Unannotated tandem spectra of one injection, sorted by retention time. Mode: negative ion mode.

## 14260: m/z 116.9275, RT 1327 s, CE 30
#Mass intensity
73.028 84
99.925 1040
116.928 9999

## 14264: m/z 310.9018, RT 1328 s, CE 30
#Mass intensity
274.881 9999
292.891 5454

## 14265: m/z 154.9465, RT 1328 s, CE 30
#Mass intensity
58.983 152
59.013 9999
136.936 319
154.946 2966

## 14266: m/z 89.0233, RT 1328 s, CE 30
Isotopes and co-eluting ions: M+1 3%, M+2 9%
#Mass intensity
64.388 105
69.529 114
69.857 105
71.013 269
80.221 105
87.008 142
89.023 9999

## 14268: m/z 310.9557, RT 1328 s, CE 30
#Mass intensity
232.924 110
274.881 9999
292.891 5561

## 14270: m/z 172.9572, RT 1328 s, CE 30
#Mass intensity
76.969 114
136.935 106
154.946 9999
172.957 1294

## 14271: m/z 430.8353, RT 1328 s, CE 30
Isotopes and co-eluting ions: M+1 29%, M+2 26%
#Mass intensity
412.825 9999

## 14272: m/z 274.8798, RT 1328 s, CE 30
#Mass intensity
232.924 121
274.881 9999

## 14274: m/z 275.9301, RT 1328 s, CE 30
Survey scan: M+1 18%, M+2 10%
#Mass intensity
214.913 401
232.924 9999
257.924 127

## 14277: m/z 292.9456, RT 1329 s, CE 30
#Mass intensity
232.924 1219
274.881 9999

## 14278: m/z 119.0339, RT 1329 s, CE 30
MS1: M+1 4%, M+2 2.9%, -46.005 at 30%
#Mass intensity
59.013 4295
61.987 9999
94.019 2814
95.039 2518
105.958 2703

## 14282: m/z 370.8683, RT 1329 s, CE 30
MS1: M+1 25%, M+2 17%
#Mass intensity
274.880 190
292.892 137
352.858 9589
370.868 9999

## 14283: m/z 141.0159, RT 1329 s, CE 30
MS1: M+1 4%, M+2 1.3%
#Mass intensity
59.013 9999
70.916 924
106.909 801
141.020 5620

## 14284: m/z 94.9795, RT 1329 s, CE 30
#Mass intensity
76.969 9999
94.980 2905

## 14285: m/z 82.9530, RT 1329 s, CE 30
#Mass intensity
66.958 402
82.953 9999

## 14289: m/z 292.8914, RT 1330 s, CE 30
#Mass intensity
232.924 1172
274.881 9999
292.891 2553

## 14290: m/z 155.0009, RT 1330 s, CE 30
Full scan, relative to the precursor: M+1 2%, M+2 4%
#Mass intensity
59.013 9999
136.936 302

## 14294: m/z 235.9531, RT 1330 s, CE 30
#Mass intensity
61.956 132
61.987 9999
215.913 192
217.909 3830

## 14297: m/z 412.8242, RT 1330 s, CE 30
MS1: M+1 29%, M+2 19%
#Mass intensity
412.282 80
412.825 9999

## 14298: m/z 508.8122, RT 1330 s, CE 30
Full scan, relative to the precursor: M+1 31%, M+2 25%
#Mass intensity
55.924 51
227.129 76
227.142 120
307.123 56
310.906 54
412.825 558
430.118 63
472.794 74
490.802 4209
508.813 9999

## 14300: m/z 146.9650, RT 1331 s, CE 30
#Mass intensity
55.516 386
58.403 381
58.793 420
61.987 9999
62.320 375
65.368 338
70.352 409
75.035 453
139.539 379

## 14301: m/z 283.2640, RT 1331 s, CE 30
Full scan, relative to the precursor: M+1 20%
#Mass intensity
282.956 76
283.110 91
283.264 9999

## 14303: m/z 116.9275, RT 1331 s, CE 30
#Mass intensity
73.028 83
99.925 1064
116.928 9999

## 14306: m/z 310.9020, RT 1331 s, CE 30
#Mass intensity
274.881 9999
292.891 5634

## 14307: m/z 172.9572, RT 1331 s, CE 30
#Mass intensity
76.969 115
136.936 103
154.946 9999
172.957 1345

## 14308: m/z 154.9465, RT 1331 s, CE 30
#Mass intensity
59.013 9999
136.936 261
154.947 2558

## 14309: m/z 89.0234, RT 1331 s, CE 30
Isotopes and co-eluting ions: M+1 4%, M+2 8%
#Mass intensity
52.866 105
71.013 323
87.008 155
89.023 9999

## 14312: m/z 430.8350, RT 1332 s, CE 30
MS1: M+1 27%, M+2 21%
#Mass intensity
412.825 9999

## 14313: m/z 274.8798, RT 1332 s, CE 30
#Mass intensity
232.924 115
274.881 9999

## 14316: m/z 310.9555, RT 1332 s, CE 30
#Mass intensity
232.924 102
274.881 9999
292.891 5663

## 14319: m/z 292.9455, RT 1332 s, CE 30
#Mass intensity
232.924 1136
274.881 9999

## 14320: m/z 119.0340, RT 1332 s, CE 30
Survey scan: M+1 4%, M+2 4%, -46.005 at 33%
#Mass intensity
61.987 7525
64.053 8029
85.887 9999

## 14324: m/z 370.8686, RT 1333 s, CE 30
#Mass intensity
274.880 165
292.891 132
352.858 9730
370.868 9999

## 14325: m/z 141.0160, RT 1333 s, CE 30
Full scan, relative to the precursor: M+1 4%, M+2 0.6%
#Mass intensity
59.013 9999
60.057 1672
75.946 1474
139.097 1642
141.019 8124

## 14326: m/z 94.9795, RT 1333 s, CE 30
#Mass intensity
76.969 9999
94.980 3215

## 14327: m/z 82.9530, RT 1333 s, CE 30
#Mass intensity
66.958 395
82.953 9999

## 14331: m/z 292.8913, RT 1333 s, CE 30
#Mass intensity
232.924 1216
274.881 9999
292.891 2409

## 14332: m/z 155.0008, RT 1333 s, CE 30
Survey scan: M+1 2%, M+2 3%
#Mass intensity
59.013 9999
136.936 297

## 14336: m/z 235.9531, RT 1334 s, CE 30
#Mass intensity
61.956 155
61.987 9999
62.018 104
215.913 190
217.909 3459

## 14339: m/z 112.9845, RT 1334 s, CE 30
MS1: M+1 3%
#Mass intensity
60.247 188
68.995 9999
72.422 171
89.164 180
112.985 752

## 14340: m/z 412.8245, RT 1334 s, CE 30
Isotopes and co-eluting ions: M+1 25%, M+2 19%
#Mass intensity
254.907 53
412.825 9999

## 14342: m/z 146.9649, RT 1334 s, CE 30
#Mass intensity
61.019 669
61.987 9999
62.037 486
66.052 521
95.093 671
97.122 548
97.983 538
99.109 495
118.866 469

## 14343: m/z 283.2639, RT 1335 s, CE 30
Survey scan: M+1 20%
#Mass intensity
283.111 76
283.264 9999

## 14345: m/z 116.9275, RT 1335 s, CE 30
#Mass intensity
73.028 93
99.925 1089
116.928 9999

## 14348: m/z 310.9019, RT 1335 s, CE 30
#Mass intensity
274.881 9999
292.891 5786

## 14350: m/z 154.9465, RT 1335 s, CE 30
#Mass intensity
58.983 111
59.013 9999
136.936 252
154.946 2614

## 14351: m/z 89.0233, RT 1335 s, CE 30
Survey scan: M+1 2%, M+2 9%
#Mass intensity
53.953 100
54.057 106
71.013 166
87.008 165
89.023 9999

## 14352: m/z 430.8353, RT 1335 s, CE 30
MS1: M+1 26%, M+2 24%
#Mass intensity
412.825 9999

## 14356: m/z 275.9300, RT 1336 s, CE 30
#Mass intensity
214.913 434
232.924 9999
233.924 123
257.924 105

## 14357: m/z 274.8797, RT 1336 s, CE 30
#Mass intensity
232.924 146
274.881 9999

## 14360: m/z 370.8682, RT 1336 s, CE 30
#Mass intensity
274.880 167
292.892 145
352.429 106
352.858 8534
370.868 9999

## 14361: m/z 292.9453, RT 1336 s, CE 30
#Mass intensity
232.924 1249
274.881 9999

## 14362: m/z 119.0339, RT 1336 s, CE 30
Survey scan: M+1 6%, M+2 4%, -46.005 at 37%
#Mass intensity
53.048 4500
59.013 6906
61.987 9999
69.099 5553
101.923 5213

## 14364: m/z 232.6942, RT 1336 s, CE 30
#Mass intensity
196.902 179
214.914 9999

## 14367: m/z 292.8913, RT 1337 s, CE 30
#Mass intensity
232.924 1280
274.881 9999
292.891 2397

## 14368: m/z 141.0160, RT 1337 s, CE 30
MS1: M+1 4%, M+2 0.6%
#Mass intensity
58.904 1202
59.013 9999
99.069 1293
129.903 1200
141.020 7177

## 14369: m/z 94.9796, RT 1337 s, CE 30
#Mass intensity
76.969 9999
94.980 3217

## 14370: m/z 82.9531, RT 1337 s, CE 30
#Mass intensity
66.958 372
82.953 9999

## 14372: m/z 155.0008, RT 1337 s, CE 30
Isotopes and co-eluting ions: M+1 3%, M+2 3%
#Mass intensity
58.983 171
59.013 9999
136.936 270

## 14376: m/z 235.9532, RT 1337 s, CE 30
#Mass intensity
61.956 126
61.987 9999
215.913 205
217.909 3801

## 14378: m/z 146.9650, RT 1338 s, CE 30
#Mass intensity
50.026 443
53.225 456
53.914 435
54.156 456
54.274 598
59.865 449
61.987 9999
69.710 521
73.225 583
88.312 476
96.220 564
97.210 488
98.311 496
115.761 505

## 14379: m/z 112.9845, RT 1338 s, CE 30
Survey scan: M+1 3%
#Mass intensity
68.957 218
68.995 9999
93.867 191
112.985 747

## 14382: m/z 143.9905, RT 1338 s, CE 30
#Mass intensity
61.987 9999
66.921 1900

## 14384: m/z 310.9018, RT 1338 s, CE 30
#Mass intensity
274.881 9999
292.891 5634

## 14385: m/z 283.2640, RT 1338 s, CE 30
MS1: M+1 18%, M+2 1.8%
#Mass intensity
282.957 66
283.110 110
283.264 9999

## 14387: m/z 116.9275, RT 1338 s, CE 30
#Mass intensity
73.028 67
99.925 1061
116.928 9999

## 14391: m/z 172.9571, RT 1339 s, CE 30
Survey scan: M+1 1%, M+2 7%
#Mass intensity
76.969 118
136.935 109
154.822 114
154.946 9999
155.946 105
172.957 1362

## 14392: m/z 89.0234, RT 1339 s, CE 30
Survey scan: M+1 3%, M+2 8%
#Mass intensity
53.434 109
55.427 106
71.013 144
87.008 166
89.023 9999

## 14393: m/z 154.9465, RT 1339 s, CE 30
#Mass intensity
59.013 9999
136.936 258
154.946 2644

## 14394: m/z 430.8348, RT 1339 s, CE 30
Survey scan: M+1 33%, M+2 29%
#Mass intensity
314.873 134
412.825 9999

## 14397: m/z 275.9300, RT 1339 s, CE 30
#Mass intensity
214.913 406
232.924 9999
275.934 115

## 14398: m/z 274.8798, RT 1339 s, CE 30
#Mass intensity
232.924 115
274.881 9999

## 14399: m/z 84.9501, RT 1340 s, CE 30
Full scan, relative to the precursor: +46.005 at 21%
#Mass intensity
68.955 369
84.950 9999

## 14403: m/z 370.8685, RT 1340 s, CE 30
#Mass intensity
274.880 161
292.891 149
352.858 8163
370.868 9999

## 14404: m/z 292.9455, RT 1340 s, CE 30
#Mass intensity
232.924 1265
274.881 9999

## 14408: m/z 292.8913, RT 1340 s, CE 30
#Mass intensity
232.924 1297
274.881 9999
292.891 2462

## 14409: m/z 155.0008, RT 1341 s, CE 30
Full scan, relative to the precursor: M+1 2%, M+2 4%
#Mass intensity
58.983 159
59.013 9999
136.936 281

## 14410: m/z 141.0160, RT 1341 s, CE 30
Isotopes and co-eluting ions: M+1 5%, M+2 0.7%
#Mass intensity
59.013 9999
65.049 1385
117.113 1189
134.144 1428
141.020 3484

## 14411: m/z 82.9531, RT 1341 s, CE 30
#Mass intensity
66.958 409
82.953 9999

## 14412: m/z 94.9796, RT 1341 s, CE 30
#Mass intensity
76.925 107
76.969 9999
79.956 105
94.980 3444

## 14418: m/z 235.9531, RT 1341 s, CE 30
#Mass intensity
59.013 136
61.956 128
61.987 9999
215.913 225
217.909 3488

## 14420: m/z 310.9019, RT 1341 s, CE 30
#Mass intensity
274.881 9999
292.891 5620

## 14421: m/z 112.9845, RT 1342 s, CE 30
#Mass intensity
68.957 215
68.995 9999
79.004 232
112.984 784

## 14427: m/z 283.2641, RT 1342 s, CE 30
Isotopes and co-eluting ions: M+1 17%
#Mass intensity
282.958 60
283.111 112
283.264 9999

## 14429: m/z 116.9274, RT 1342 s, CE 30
#Mass intensity
73.028 89
99.925 1037
116.927 9999

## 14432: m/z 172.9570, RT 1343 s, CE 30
#Mass intensity
76.969 107
154.822 147
154.946 9999
172.957 1369

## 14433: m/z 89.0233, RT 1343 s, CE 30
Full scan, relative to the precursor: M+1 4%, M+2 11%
#Mass intensity
59.004 102
71.013 211
87.008 203
89.023 9999

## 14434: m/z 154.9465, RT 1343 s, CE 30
#Mass intensity
59.013 9999
136.936 267
154.946 2790

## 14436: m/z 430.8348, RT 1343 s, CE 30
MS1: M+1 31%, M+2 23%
#Mass intensity
314.873 180
412.825 9999

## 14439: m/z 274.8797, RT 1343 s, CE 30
#Mass intensity
232.924 125
274.881 9999

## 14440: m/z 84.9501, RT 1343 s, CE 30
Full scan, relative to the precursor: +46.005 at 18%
#Mass intensity
68.955 328
84.950 9999

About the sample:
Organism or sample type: Mus musculus
Instrument: Thermo Q Exactive HF-X Orbitrap
Preparation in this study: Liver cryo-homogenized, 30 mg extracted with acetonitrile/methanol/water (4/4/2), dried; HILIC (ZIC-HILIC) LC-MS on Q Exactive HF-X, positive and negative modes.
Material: Liver
Extract: acetonitrile/methanol/water 4/4/2
Genotype: wild type
Treatment: fed (control)
Method: HILIC negative mode
Study: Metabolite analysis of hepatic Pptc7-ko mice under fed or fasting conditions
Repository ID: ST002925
